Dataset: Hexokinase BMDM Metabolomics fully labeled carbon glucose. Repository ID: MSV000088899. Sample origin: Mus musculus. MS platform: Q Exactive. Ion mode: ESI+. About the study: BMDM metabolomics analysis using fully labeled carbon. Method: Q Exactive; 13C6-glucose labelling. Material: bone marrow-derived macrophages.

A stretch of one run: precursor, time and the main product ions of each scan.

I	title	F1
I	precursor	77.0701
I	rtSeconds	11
#Mass	norm. int. [%]
59.0599	100
60.0439	64
72.0720	4
77.0701	83

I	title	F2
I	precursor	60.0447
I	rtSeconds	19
#Mass	norm. int. [%]
60.0447	100
60.0640	32
60.0810	5

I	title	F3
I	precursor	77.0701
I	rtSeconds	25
#Mass	norm. int. [%]
59.0598	100
60.0439	60
72.0718	4
77.0701	89

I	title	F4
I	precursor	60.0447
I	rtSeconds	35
#Mass	norm. int. [%]
60.0447	100
60.0640	37
60.0810	5

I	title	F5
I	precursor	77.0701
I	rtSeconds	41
#Mass	norm. int. [%]
59.0599	100
60.0439	60
72.0720	3
77.0701	88

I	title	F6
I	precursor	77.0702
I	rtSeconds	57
#Mass	norm. int. [%]
59.0599	100
59.2497	2
60.0439	62
77.0701	76

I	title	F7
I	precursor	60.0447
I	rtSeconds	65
#Mass	norm. int. [%]
60.0447	100
60.0640	35
60.0811	4

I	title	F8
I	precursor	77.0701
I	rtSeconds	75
#Mass	norm. int. [%]
59.0598	100
60.0439	58
72.0719	6
77.0701	88

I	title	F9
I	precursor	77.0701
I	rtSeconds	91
#Mass	norm. int. [%]
59.0599	100
60.0439	57
72.0720	3
77.0701	93

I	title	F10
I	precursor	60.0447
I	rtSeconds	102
#Mass	norm. int. [%]
60.0447	100
60.0580	14
60.0640	36
60.0810	5

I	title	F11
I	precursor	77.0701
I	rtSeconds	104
#Mass	norm. int. [%]
59.0599	100
60.0439	64
72.0720	5
75.1961	2
77.0702	96

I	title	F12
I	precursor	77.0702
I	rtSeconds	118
#Mass	norm. int. [%]
59.0599	100
60.0439	55
64.2671	2
72.0719	5
73.3240	2
77.0702	94

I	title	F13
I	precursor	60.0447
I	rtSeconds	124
#Mass	norm. int. [%]
60.0447	100
60.0640	37
60.0810	6

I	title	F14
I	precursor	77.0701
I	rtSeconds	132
#Mass	norm. int. [%]
59.0599	100
60.0439	57
72.0721	4
77.0701	87

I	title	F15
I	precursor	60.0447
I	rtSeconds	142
#Mass	norm. int. [%]
60.0447	100
60.0640	36
60.0810	5

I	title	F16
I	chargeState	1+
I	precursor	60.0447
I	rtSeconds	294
#Mass	norm. int. [%]
50.1805	100
53.3126	98

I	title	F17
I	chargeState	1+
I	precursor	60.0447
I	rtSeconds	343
#Mass	norm. int. [%]
51.5207	81
58.0868	100
58.3045	88

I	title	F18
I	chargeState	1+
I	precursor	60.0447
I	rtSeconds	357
#Mass	norm. int. [%]
56.9936	100

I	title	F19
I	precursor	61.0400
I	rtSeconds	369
#Mass	norm. int. [%]
53.1378	5
58.6910	4
61.0399	100

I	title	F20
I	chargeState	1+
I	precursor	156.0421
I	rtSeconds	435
#Mass	norm. int. [%]
74.0963	15
112.0521	9
130.0627	14
156.0421	100

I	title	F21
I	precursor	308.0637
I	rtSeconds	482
#Mass	norm. int. [%]
52.0189	2
61.0376	3
62.9820	3
63.0926	3
78.9557	8
122.9730	100
123.9679	9
123.9770	3
124.0760	4
124.9707	15
135.9764	7
144.9275	15
147.0449	31
167.0115	7
184.0856	18
185.0232	5
207.0817	5
208.0884	5
210.1192	5
226.0460	20
228.1309	4

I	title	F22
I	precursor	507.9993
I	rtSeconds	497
#Mass	norm. int. [%]
80.9252	5
96.9217	18
104.9922	42
120.9661	7
128.9539	10
176.0658	100
186.9956	15
215.2673	6
321.7791	6

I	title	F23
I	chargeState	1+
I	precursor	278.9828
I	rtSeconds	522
#Mass	norm. int. [%]
62.9819	42
128.9534	3
130.0003	14
171.0005	100
196.9798	44

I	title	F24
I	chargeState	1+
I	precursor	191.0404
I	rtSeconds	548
#Mass	norm. int. [%]
56.0215	5
62.9821	34
100.9391	5
120.0032	57
130.8494	8
150.0139	65
173.0294	30
191.0403	100

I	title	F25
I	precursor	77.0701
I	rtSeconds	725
#Mass	norm. int. [%]
53.0229	2
54.7901	2
56.0597	2
59.0598	100
60.0439	65
72.0718	3
73.3220	2
77.0702	95
